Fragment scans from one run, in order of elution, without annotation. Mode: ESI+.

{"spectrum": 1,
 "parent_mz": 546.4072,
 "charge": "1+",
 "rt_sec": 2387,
 "msms": [[109.1014,8],[121.0647,8],[123.0801,10],[133.0856,19],[165.0912,7],[177.1112,5],[247.2043,7],[291.2307,16],[307.1103,7],[308.1116,6],[361.1918,60],[363.1705,37],[364.1746,50],[417.2545,100],[419.2352,7],[420.2379,29],[434.2179,7],[473.3173,51],[487.2828,4],[490.2771,12],[495.2955,4],[528.4822,11]]}

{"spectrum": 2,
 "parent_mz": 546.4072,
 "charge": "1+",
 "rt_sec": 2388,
 "msms": [[292.2183,2],[308.3519,3],[419.3073,2],[420.2989,3],[461.2617,2],[472.4323,6],[473.3534,100],[474.2955,4],[476.3949,9],[488.5431,4],[489.3890,6],[490.3498,31],[503.5676,2],[510.4908,2],[511.4858,3],[514.5337,2],[527.7147,8],[528.5132,26],[529.4525,59]]}

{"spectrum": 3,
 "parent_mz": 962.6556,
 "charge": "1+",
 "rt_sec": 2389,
 "msms": [[255.2541,16],[561.2168,25],[594.4701,13],[623.5919,21],[699.7719,26],[796.6334,17],[797.5812,14],[812.5533,16],[813.7698,15],[861.8137,14],[870.6741,25],[871.6096,100],[878.7322,25],[899.7435,36],[900.7490,15],[902.8232,27],[903.8513,39],[913.6523,25],[918.8409,24],[926.7798,13],[944.6886,68],[945.7888,50]]}

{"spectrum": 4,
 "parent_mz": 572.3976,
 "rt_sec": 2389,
 "msms": [[100.1120,12],[402.2177,2],[458.2799,13],[514.3429,100],[572.3892,3]]}

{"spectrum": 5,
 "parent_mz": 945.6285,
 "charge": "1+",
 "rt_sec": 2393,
 "msms": [[361.2157,22],[417.2892,29],[473.3557,100]]}

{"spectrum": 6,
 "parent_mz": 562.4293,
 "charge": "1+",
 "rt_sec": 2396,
 "msms": [[419.1517,8],[467.1310,75],[473.4298,12],[474.4191,13],[475.3740,21],[476.4041,11],[477.2932,8],[499.4493,10],[501.8333,17],[502.7354,11],[503.5053,13],[504.5859,26],[505.7457,10],[506.4945,7],[516.5123,7],[519.3571,7],[526.5377,11],[530.5363,11],[543.6127,29],[544.5088,100],[545.4714,31],[553.4890,7]]}

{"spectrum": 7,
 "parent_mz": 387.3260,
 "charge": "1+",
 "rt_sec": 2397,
 "msms": [[173.1031,7],[201.1009,100],[201.7898,9],[219.1089,10],[331.1576,3],[369.4076,15],[370.3701,75],[371.0712,3]]}

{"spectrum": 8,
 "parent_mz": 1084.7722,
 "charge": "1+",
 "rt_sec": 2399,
 "msms": [[227.1516,39],[255.1884,100],[271.2358,3],[299.2096,3],[359.2084,2],[387.3598,3],[487.4572,2],[841.5884,3],[1066.5308,3],[1067.7838,31]]}

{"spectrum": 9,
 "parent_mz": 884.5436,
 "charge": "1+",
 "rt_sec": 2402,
 "msms": [[227.1432,18],[479.8834,14],[523.2112,11],[624.6024,23],[629.6375,13],[678.6942,13],[698.3639,11],[699.8053,21],[708.4166,11],[748.4755,12],[797.7001,47],[799.1991,69],[800.0936,19],[821.8474,13],[823.8694,18],[824.6584,27],[825.5931,18],[849.9423,14],[852.7007,11],[857.3632,14],[866.6625,100],[867.7570,35]]}

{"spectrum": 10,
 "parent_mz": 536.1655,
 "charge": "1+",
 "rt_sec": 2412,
 "msms": [[147.0654,4],[149.0447,62],[167.0553,19],[221.0839,11],[223.0632,9],[225.0426,8],[239.0944,7],[281.0509,60],[299.0615,100],[326.9654,6],[341.0172,8],[344.9759,34],[355.0690,3],[359.0282,14],[415.0360,20]]}

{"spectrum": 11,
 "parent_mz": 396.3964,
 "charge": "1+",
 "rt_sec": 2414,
 "msms": [[123.1611,4],[137.1829,2],[211.1632,2],[221.2356,2],[223.1932,3],[267.2713,3],[268.3348,5],[308.3396,3],[310.3870,4],[312.3320,2],[322.3575,2],[323.3922,4],[334.3965,2],[336.3948,10],[337.3921,5],[340.4075,5],[351.3238,4],[361.4369,3],[364.3793,6],[368.4486,24],[378.4240,100],[379.3503,21]]}

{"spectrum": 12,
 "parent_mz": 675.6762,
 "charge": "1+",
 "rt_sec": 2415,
 "msms": [[103.0751,3],[109.1012,3],[138.9511,3],[150.1220,4],[155.0653,3],[179.0255,3],[184.0731,100],[185.0761,14],[211.0675,3],[276.3006,3],[303.2986,3],[399.0168,3],[417.2377,5],[515.3367,3],[532.5530,4],[537.7382,3],[545.2824,10],[563.2926,4],[578.3206,3]]}

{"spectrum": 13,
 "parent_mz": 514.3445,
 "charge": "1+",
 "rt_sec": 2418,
 "msms": [[402.2865,18],[458.3727,100],[497.5138,2]]}

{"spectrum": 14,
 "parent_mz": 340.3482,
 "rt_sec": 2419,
 "msms": [[142.1525,2],[185.2383,2],[199.1957,3],[213.2279,4],[227.2549,4],[241.2769,4],[242.2516,2],[256.3113,3],[270.3374,3],[284.3268,4],[303.3779,5],[304.3571,33],[322.3911,65],[323.3675,100],[324.0342,7]]}

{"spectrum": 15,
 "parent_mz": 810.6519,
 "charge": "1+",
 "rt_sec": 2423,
 "msms": [[184.0314,43],[208.0145,14],[472.3738,5],[473.4286,13],[505.4415,6],[603.6307,29],[624.7058,6],[625.6722,70],[627.6922,22],[643.6853,6],[669.6516,46],[712.0560,6],[712.7471,20],[722.8892,5],[723.6957,22],[725.8125,9],[750.7273,9],[751.7100,100],[752.6895,6],[792.5973,27],[793.6100,77],[802.7784,6]]}

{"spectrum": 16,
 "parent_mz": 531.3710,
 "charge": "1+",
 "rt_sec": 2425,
 "msms": [[265.2711,7],[293.2059,7],[373.3311,5],[403.3221,19],[419.5157,15],[443.4214,7],[457.5422,16],[459.4324,10],[469.5259,6],[471.3212,12],[473.5616,20],[474.4596,16],[475.3432,100],[487.5540,8],[488.4055,10],[489.5104,6],[495.4670,8],[496.3302,6],[499.3924,7],[512.6871,26],[513.5244,89],[514.3911,19]]}

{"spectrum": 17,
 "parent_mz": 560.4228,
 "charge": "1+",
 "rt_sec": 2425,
 "msms": [[106.8855,3],[120.9660,4],[128.0735,3],[138.1272,12],[345.1462,3],[361.1923,7],[397.3678,7],[401.4503,3],[417.2606,6],[427.0989,4],[434.6979,3],[447.3650,8],[468.8095,4],[499.3153,11],[500.2004,3],[517.3257,100]]}

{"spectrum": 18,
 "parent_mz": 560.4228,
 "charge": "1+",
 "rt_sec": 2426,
 "msms": [[335.2750,8],[405.4194,5],[417.4127,6],[433.7344,6],[441.2669,6],[447.5016,19],[448.4101,11],[473.3796,37],[486.4721,8],[499.3722,100],[500.4341,31],[501.4840,7],[502.5809,15],[504.4248,8],[515.6282,6],[517.4232,62],[524.8361,11],[525.5935,11],[541.6443,38],[542.5397,87],[543.5093,40],[544.8007,7]]}

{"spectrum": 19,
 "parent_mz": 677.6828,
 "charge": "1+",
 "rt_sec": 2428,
 "msms": [[106.8867,8],[137.0571,5],[172.8544,5],[176.2237,5],[180.0989,5],[184.0730,100],[193.1388,6],[201.0895,10],[203.1426,6],[560.8436,6],[561.0090,5],[565.3059,8],[603.5296,5],[619.8582,5],[621.3671,18]]}

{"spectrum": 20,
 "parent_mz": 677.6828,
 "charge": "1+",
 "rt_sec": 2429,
 "msms": [[338.3427,53],[339.3552,100],[340.3429,49],[340.9670,3],[603.4871,3],[617.5191,3],[618.6055,2],[619.5116,3],[621.4841,6],[645.6608,3],[659.5382,11],[660.5853,2],[661.5543,3]]}

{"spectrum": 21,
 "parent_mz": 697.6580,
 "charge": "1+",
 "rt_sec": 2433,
 "msms": [[184.0908,25],[295.2236,14],[360.1748,15],[369.1532,21],[495.4950,10],[510.5690,11],[566.7447,16],[577.9484,13],[580.9557,24],[599.6649,66],[600.6606,16],[609.4656,12],[621.7171,11],[623.6248,27],[637.5358,63],[638.5552,98],[639.6216,36],[662.3230,12],[663.1066,12],[679.6038,100],[680.6168,67],[681.4631,25]]}

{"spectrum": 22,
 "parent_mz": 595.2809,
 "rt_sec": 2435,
 "msms": [[239.1999,36],[322.0248,30],[323.2584,2],[465.4338,3],[507.6168,3],[518.8348,2],[521.5312,3],[534.7895,2],[535.5695,9],[536.5475,2],[537.5135,5],[539.4459,6],[549.4835,3],[551.6950,2],[559.4677,3],[563.6263,2],[575.9543,2],[576.7703,11],[577.7331,45],[578.3438,100],[579.3322,3]]}

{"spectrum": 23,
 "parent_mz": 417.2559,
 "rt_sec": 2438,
 "msms": [[239.2512,11],[361.2720,100],[399.4125,12],[400.4276,4]]}

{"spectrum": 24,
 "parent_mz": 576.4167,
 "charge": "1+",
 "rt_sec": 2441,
 "msms": [[95.0855,74],[97.1008,83],[109.1013,66],[121.1008,52],[123.1168,100],[133.0864,84],[137.1321,58],[176.1266,44],[230.2450,42],[390.4623,50],[413.2643,49],[433.2449,54],[464.3289,57]]}

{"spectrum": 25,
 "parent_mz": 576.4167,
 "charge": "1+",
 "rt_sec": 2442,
 "msms": [[464.4478,10],[476.3677,6],[489.4679,8],[491.5444,9],[500.4796,6],[513.5859,7],[515.5392,8],[516.5148,15],[517.5392,12],[518.5514,10],[519.5317,16],[520.4554,22],[521.4384,14],[530.5969,9],[531.6094,7],[533.4949,8],[540.7711,7],[544.5139,11],[557.5771,22],[558.6100,100],[559.5022,42],[560.2150,6]]}

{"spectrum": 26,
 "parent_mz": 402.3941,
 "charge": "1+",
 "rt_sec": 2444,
 "msms": [[95.1013,2],[99.0990,11],[113.1431,4],[115.0579,100],[127.1153,6],[139.1302,3],[151.1084,6],[155.0267,3],[191.1374,10],[192.2443,3],[193.2380,4],[249.2822,2],[297.3037,6],[303.2699,4],[331.3080,4],[346.3399,3],[360.4134,3],[367.0406,16],[372.4075,3],[383.4509,4],[384.4164,37],[385.2916,21]]}

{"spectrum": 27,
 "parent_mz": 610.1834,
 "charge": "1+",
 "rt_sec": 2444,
 "msms": [[147.0652,3],[149.0445,44],[167.0551,14],[221.0837,51],[225.0422,8],[239.0942,34],[266.9984,12],[268.9779,3],[281.0505,27],[285.0091,96],[299.0612,47],[326.9653,3],[339.0381,3],[344.9755,16],[355.0690,100],[359.0281,3],[400.9838,24],[415.0349,8],[418.9945,17]]}

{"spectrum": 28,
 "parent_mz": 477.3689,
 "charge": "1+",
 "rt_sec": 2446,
 "msms": [[151.1565,3],[165.1702,3],[337.1322,3],[365.3998,3],[377.4438,3],[388.4659,2],[389.4118,4],[401.4855,6],[403.3952,4],[415.1949,4],[417.3794,6],[419.4778,8],[420.4215,6],[421.3612,21],[433.4667,4],[435.4645,3],[441.5154,8],[445.5124,13],[447.7066,3],[459.5137,100],[460.3304,42],[468.8640,3]]}

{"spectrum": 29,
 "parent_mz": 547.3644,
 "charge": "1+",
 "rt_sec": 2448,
 "msms": [[265.3330,6],[311.3016,3],[377.3289,3],[433.2930,3],[435.3932,8],[459.4844,4],[462.2206,5],[473.4659,8],[487.4278,13],[488.5431,4],[489.5120,12],[490.3992,7],[491.4657,15],[501.1600,5],[502.2198,4],[503.4492,5],[505.5417,5],[511.6229,5],[512.5044,3],[528.5436,21],[529.5266,100],[530.4842,37]]}

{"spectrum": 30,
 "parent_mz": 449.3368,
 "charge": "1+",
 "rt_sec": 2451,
 "msms": [[123.1540,6],[140.1423,7],[307.3662,4],[319.3385,3],[323.3383,5],[337.2997,5],[347.4091,5],[349.3431,6],[375.3638,5],[389.3580,9],[390.4386,3],[391.4203,8],[393.3377,9],[403.4289,9],[405.4370,3],[413.3791,13],[419.4523,17],[421.5102,3],[430.4190,5],[431.4866,100],[432.3625,9],[433.1695,7]]}

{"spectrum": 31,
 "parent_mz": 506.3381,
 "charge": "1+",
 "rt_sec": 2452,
 "msms": [[283.2040,5],[284.1736,3],[346.3996,4],[350.3709,3],[357.1782,3],[390.4592,3],[394.3984,3],[404.7921,3],[408.2893,11],[416.5063,3],[446.3011,7],[447.3091,4],[448.4848,12],[450.4091,4],[451.3025,3],[459.3938,3],[460.5543,9],[470.6941,9],[471.5268,6],[474.5068,6],[488.4637,100],[489.4350,20]]}

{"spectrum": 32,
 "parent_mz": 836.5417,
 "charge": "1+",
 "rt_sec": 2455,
 "msms": [[184.1059,3],[227.1657,10],[283.2488,6],[341.3490,3],[357.0902,4],[435.4494,2],[507.2350,3],[531.7877,2],[629.7752,9],[651.6030,100],[652.5834,3],[695.6707,4],[738.7001,9],[747.6222,4],[748.6387,26],[749.5890,39],[759.8842,4],[777.6925,35],[792.3021,2],[800.6571,3],[818.6642,18],[819.6738,13]]}

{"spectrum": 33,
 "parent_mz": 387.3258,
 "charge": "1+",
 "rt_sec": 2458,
 "msms": [[173.0677,9],[201.0815,100],[219.1447,9],[331.2144,2],[352.4030,4],[369.3520,9],[370.3353,24]]}

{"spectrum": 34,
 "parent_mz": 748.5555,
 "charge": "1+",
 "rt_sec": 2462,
 "msms": [[184.0640,5],[199.2024,3],[227.1863,100],[255.2043,4],[522.4123,2],[563.6556,4],[730.6134,12],[731.5811,61]]}

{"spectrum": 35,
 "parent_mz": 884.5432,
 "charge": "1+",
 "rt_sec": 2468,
 "msms": [[522.6188,11],[624.6924,35],[628.2970,13],[634.4576,10],[677.6982,15],[699.7703,22],[701.7296,10],[713.8394,11],[759.1177,9],[771.8196,12],[783.9384,18],[797.6469,100],[799.7329,31],[800.7471,17],[808.7598,10],[810.6470,26],[812.2688,12],[824.5281,34],[848.7961,13],[849.8613,15],[866.6884,55],[867.7083,32]]}

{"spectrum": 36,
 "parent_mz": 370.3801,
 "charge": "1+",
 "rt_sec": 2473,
 "msms": [[281.1908,4],[282.1773,7],[296.3321,4],[311.9401,2],[314.3826,11],[325.3576,13],[328.2200,5],[334.3837,5],[335.3505,5],[339.7469,2],[352.4008,100],[353.2990,29],[353.9757,4],[355.2318,3]]}

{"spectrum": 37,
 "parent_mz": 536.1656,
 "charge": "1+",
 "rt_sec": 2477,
 "msms": [[147.0654,3],[149.0447,54],[167.0552,17],[221.0838,10],[223.0632,10],[225.0424,4],[239.0944,7],[281.0508,58],[299.0614,100],[326.9650,6],[341.0175,8],[344.9757,25],[355.0693,3],[359.0281,16],[415.0359,38]]}

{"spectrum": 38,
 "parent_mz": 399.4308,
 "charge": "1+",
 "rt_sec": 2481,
 "msms": [[101.0597,12],[101.0959,6],[111.0439,26],[123.1166,4],[129.0544,20],[143.0102,10],[149.0587,5],[175.1108,8],[189.1266,6],[199.0724,38],[203.1421,5],[231.1740,21],[267.1195,6],[273.2221,7],[299.1620,8],[338.3771,10],[339.3802,11],[353.3563,6],[368.3883,7],[369.3911,17],[381.3172,5],[381.3911,100]]}

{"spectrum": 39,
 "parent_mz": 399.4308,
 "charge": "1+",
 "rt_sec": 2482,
 "msms": [[111.1311,2],[129.0527,10],[189.2172,3],[195.2119,3],[199.1576,10],[231.1985,27],[254.3029,3],[255.2097,57],[256.0690,2],[267.2932,3],[269.1840,3],[273.2296,32],[287.2484,4],[299.1995,70],[300.1213,3],[311.3464,7],[325.2856,3],[339.4189,6],[357.3270,4],[364.6820,3],[381.4198,100],[382.3024,10]]}

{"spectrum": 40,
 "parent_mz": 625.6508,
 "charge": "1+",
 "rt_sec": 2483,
 "msms": [[313.3823,100],[314.3921,54],[341.3828,4],[569.4916,6],[607.5366,6]]}

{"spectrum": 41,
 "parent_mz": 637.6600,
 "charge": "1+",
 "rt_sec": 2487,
 "msms": [[104.1013,2],[107.0228,2],[138.0350,3],[146.9807,3],[157.9480,2],[163.0752,42],[184.0728,5],[219.0187,2],[308.9099,2],[337.0234,7],[341.8829,3],[363.1709,14],[391.3655,4],[393.0858,14],[395.2278,2],[405.4008,2],[409.7863,3],[413.7064,3],[432.8172,4],[513.4454,6],[525.1818,38],[581.2418,100]]}

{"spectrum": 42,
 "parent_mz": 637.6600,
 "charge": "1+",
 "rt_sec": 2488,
 "msms": [[312.3620,23],[326.3813,100],[326.9865,6],[513.6159,2],[577.7308,2],[579.5484,3],[581.3381,59],[582.3293,7],[619.6004,8],[620.5258,3]]}

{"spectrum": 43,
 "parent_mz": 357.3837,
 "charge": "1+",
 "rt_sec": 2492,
 "msms": [[115.0507,8],[133.0341,5],[147.1568,4],[184.2322,4],[197.0453,3],[209.1075,4],[225.0312,3],[227.1470,9],[231.1896,3],[245.1989,23],[265.2265,3],[268.8699,4],[283.2802,4],[297.2592,6],[298.3492,4],[299.3168,5],[301.3140,20],[312.3201,100],[327.3448,5],[329.4068,3],[339.1972,53],[340.2440,13]]}

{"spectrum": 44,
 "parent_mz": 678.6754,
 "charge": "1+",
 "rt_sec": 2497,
 "msms": [[106.8895,2],[109.1011,3],[122.8616,2],[133.0858,22],[136.8703,2],[165.0914,6],[177.1117,5],[184.0729,100],[192.2027,2],[199.0322,2],[247.2044,11],[291.2314,17],[469.1621,2],[489.5299,3],[492.9591,2],[551.5917,2],[560.4676,2],[586.0518,2],[626.4959,2]]}

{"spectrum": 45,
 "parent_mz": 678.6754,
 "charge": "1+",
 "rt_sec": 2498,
 "msms": [[183.9930,12],[312.2936,72],[313.3053,6],[367.3218,3],[535.6064,4],[565.4692,8],[593.5323,5],[596.3694,3],[602.6707,3],[605.5829,3],[615.6887,3],[617.5035,3],[618.6426,7],[619.4094,11],[620.5286,8],[621.6808,3],[623.4276,3],[632.5273,3],[643.6661,7],[660.5330,32],[661.5960,100],[662.5395,16]]}

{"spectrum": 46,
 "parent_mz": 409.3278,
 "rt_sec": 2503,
 "msms": [[109.0828,5],[123.0769,7],[125.1155,4],[137.0711,3],[139.0688,3],[143.0401,2],[151.0597,7],[191.2171,3],[193.1586,2],[249.2948,3],[251.2085,3],[275.2435,3],[281.3536,2],[307.3034,4],[335.3397,4],[349.3533,8],[351.3479,5],[353.3535,6],[367.4084,3],[373.4404,21],[391.4374,100],[392.3870,9]]}

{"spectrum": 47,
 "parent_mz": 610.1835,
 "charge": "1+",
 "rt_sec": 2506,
 "msms": [[149.0446,16],[167.0551,5],[221.0838,25],[225.0424,3],[239.0943,16],[266.9985,3],[281.0507,12],[285.0092,27],[299.0613,22],[344.9756,5],[355.0692,100],[400.9840,10],[415.0358,10],[418.9948,7],[489.0561,2]]}

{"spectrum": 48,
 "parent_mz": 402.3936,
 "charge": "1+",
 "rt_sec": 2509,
 "msms": [[85.0535,14],[95.1183,8],[99.1070,10],[113.1545,7],[115.0471,100],[125.1421,10],[127.0693,9],[133.0991,9],[139.0873,8],[141.1675,9],[191.1454,9],[193.2390,9],[283.2837,12],[324.7281,7],[329.2262,16],[342.4035,9],[346.2247,7],[347.3044,13],[358.3615,15],[367.3375,17],[384.2857,77],[385.2986,75]]}

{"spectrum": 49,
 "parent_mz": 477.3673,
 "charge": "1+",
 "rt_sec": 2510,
 "msms": [[123.1590,2],[151.1799,2],[193.1686,2],[209.2033,7],[295.3568,2],[370.2374,2],[403.2650,3],[417.4692,5],[419.3873,5],[421.3893,9],[431.5227,4],[433.4478,4],[441.4991,8],[444.3735,2],[445.5037,4],[458.5375,8],[459.5239,100],[460.3716,30],[461.5243,3],[467.7101,4]]}

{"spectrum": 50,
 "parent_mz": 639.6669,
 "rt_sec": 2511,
 "msms": [[326.3582,48],[327.3735,100],[328.3793,60],[369.2431,7],[502.8297,9],[520.4839,7],[527.4263,9],[545.5760,7],[555.2604,10],[565.5896,12],[576.2803,7],[579.5518,40],[581.4180,13],[582.3836,13],[583.4532,58],[596.0527,9],[597.6197,7],[603.5685,7],[605.5705,7],[607.6013,9],[621.5981,68],[622.5908,25]]}

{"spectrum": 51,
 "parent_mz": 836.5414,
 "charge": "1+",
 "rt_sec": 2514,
 "msms": [[184.1004,5],[208.0154,6],[227.2314,6],[354.9950,3],[356.2278,5],[357.1662,6],[629.6598,6],[651.6781,100],[652.6644,4],[667.6427,10],[669.7976,3],[686.6123,6],[738.6412,7],[748.6117,12],[749.7050,43],[751.5724,4],[759.5802,7],[776.8905,9],[777.6749,49],[778.6052,4],[802.7388,7],[818.7806,25]]}

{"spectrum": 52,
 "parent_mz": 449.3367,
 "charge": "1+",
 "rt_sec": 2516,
 "msms": [[163.1800,3],[165.0848,13],[179.1696,3],[183.0967,8],[193.1505,2],[293.3037,3],[323.3874,3],[351.3791,5],[361.3650,3],[375.4455,2],[389.3366,8],[391.3447,6],[393.3939,7],[403.3643,3],[404.3511,2],[405.4438,3],[413.4599,10],[419.4473,9],[421.5058,2],[431.4474,100],[432.3788,12],[433.2177,4]]}

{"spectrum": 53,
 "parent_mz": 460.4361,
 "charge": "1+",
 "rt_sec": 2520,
 "msms": [[97.0797,4],[112.9710,25],[125.1520,4],[131.0209,96],[191.1772,4],[297.3177,3],[356.4136,4],[359.4401,9],[375.2426,4],[397.3564,4],[400.1634,5],[402.3631,7],[403.3070,6],[404.3857,17],[415.3615,4],[418.4539,4],[425.3937,11],[428.4787,5],[432.4225,3],[442.4205,40],[443.3919,39],[460.4316,100]]}

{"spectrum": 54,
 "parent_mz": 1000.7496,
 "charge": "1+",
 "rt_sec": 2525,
 "msms": [[227.1845,54],[255.2255,100],[256.1693,4],[271.2294,3],[299.3481,4],[359.3422,5],[387.4032,5],[915.8152,4],[982.7729,3],[983.8602,15]]}

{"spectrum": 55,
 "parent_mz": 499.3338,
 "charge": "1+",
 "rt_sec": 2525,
 "msms": [[331.1456,11],[387.2080,54],[443.2704,100],[499.3328,2]]}

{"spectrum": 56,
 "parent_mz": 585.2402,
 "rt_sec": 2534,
 "msms": [[211.1664,16],[340.0343,13],[371.3557,2],[566.6046,7],[568.1521,100]]}

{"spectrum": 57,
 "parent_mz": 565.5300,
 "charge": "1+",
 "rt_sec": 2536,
 "msms": [[357.3459,5],[421.3527,4],[443.3283,4],[461.5231,5],[477.2572,13],[487.5085,5],[489.4389,5],[491.3954,12],[505.4317,22],[506.5493,6],[507.5307,40],[508.7711,7],[509.4255,17],[510.3575,5],[519.6009,7],[520.8992,5],[527.3412,4],[529.5095,12],[533.5297,6],[547.4504,100],[548.4795,35],[565.5364,69]]}

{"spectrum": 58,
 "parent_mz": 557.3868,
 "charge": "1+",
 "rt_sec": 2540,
 "msms": [[201.0976,2],[325.3046,3],[371.3991,5],[412.3965,3],[413.3627,3],[425.3581,4],[427.3700,4],[441.4047,4],[445.3329,4],[481.5096,3],[483.5252,3],[497.4193,9],[499.4078,11],[501.4153,100],[511.5949,3],[513.4837,5],[515.4512,3],[522.4404,4],[538.5861,14],[539.5225,49],[540.4473,19],[549.1505,6]]}

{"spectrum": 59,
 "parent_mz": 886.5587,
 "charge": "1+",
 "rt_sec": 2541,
 "msms": [[485.3663,68],[509.3367,68],[625.7238,18],[626.6924,21],[679.5134,14],[701.7351,26],[703.7748,15],[719.6086,20],[720.6577,10],[760.5234,16],[799.7422,45],[800.8457,21],[801.7603,31],[809.5591,28],[812.6117,15],[826.7876,25],[827.8069,100],[828.6902,14],[829.7468,10],[842.9181,14],[868.6479,57],[869.4358,17]]}

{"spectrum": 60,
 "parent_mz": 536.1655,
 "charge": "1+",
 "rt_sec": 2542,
 "msms": [[147.0654,3],[149.0446,49],[167.0551,15],[221.0837,10],[223.0632,10],[225.0428,3],[239.0944,6],[281.0508,60],[299.0614,100],[326.9648,5],[341.0174,9],[344.9757,21],[355.0684,3],[359.0280,15],[415.0359,46],[503.1066,3]]}

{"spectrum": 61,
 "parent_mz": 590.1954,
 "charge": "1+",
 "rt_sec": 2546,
 "msms": [[91.0422,4],[112.8733,4],[118.9588,4],[130.0534,4],[133.0856,34],[165.0904,12],[177.1110,8],[236.2518,4],[247.2058,10],[250.0384,4],[255.2375,5],[291.2308,23],[391.7932,4],[419.8677,5],[590.1937,100]]}

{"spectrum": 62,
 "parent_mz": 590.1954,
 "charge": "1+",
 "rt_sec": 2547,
 "msms": [[308.3426,5],[447.5330,3],[449.5204,7],[470.4587,3],[475.5243,3],[492.4564,3],[510.4299,3],[515.6196,4],[527.7864,3],[529.5842,5],[530.5394,8],[531.4729,7],[532.6730,6],[533.5564,4],[545.6235,3],[553.9866,4],[554.7501,3],[558.5833,4],[562.5308,3],[571.7708,33],[572.7399,62],[573.5817,100]]}

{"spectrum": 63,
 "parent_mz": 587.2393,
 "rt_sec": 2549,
 "msms": [[211.2334,9],[212.2622,2],[213.2235,3],[342.1431,9],[527.6434,3],[529.6252,4],[531.5266,2],[568.6251,9],[570.1147,100]]}

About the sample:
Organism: Homo sapiens
Acquired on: LTQ Orbitrap Velos
Study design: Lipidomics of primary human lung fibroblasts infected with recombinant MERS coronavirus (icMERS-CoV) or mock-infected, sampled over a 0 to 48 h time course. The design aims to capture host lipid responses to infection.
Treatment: mock infection (control)
Time: 36 h
Material: primary lung fibroblasts
Method: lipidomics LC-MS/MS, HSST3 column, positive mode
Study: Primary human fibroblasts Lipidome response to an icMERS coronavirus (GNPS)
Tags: omics, lipidomics, MERS-CoV, CoronaMassKB
Accession: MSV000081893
